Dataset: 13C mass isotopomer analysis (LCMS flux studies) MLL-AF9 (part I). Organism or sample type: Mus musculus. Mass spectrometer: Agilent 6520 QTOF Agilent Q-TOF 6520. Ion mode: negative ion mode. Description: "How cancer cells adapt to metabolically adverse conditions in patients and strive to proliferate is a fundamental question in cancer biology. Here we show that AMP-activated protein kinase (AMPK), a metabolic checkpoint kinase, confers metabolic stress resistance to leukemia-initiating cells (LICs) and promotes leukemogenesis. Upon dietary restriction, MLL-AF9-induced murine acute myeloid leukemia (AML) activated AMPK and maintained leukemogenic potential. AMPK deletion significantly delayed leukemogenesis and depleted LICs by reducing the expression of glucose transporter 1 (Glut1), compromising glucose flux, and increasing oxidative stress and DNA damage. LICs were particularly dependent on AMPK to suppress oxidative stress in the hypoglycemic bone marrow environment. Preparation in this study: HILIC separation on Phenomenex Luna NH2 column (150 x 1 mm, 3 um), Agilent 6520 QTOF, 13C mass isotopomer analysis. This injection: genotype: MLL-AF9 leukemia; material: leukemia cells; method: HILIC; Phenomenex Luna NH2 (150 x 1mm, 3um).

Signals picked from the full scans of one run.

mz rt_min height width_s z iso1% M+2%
134.893 0.17 1.5e3 6 - - -
466.148 0.21 1.8e3 16 - - -
832.613 0.29 1.3e3 80 - - -
401.046 0.39 1.3e3 25 - - -
465.149 0.49 4.3e3 19 1 43 -
210.931 0.51 1.5e3 41 - - -
672.593 0.52 1.2e3 10 - - -
274.051 0.54 1.8e3 37 - - -
330.077 0.59 1.4e3 10 - - -
715.184 0.61 1.2e3 86 - - -
329.090 0.64 1.8e3 29 - - -
401.051 0.66 1.3e3 8 - - -
672.606 0.66 1.3e3 8 - - -
523.107 0.66 1.3e3 8 - - -
792.571 0.66 1.2e3 22 - - -
227.198 0.67 1.3e3 12 - - -
664.536 0.69 1.2e3 34 - - -
331.097 0.69 1.2e3 7 - - -
271.151 0.76 1.3e3 35 - - -
443.229 0.81 2.4e3 5 - - -
465.151 0.82 4.5e3 24 - - -
331.099 0.86 1.5e3 57 - - -
176.043 0.89 1.2e3 79 - - -
678.535 0.94 1.4e3 11 - - -
235.180 0.99 1.6e3 49 - - -
465.153 1.01 4.4e3 28 - - -
802.501 1.01 1.3e3 38 - - -
289.058 1.02 2.3e3 84 - - -
581.078 1.02 1.5e3 10 - - -
655.545 1.02 1.2e3 30 - - -
677.528 1.04 2.5e3 8 - - -
261.054 1.04 1.7e3 18 - - -
347.087 1.04 1.5e3 35 - - -
649.473 1.04 1.2e3 53 - - -
407.154 1.06 1.4e3 31 - - -
274.050 1.09 2.0e3 44 - - -
703.523 1.09 2.0e3 26 - - -
664.536 1.09 1.3e3 16 - - -
466.153 1.11 1.8e3 16 - - -
773.154 1.11 1.5e3 60 - - -
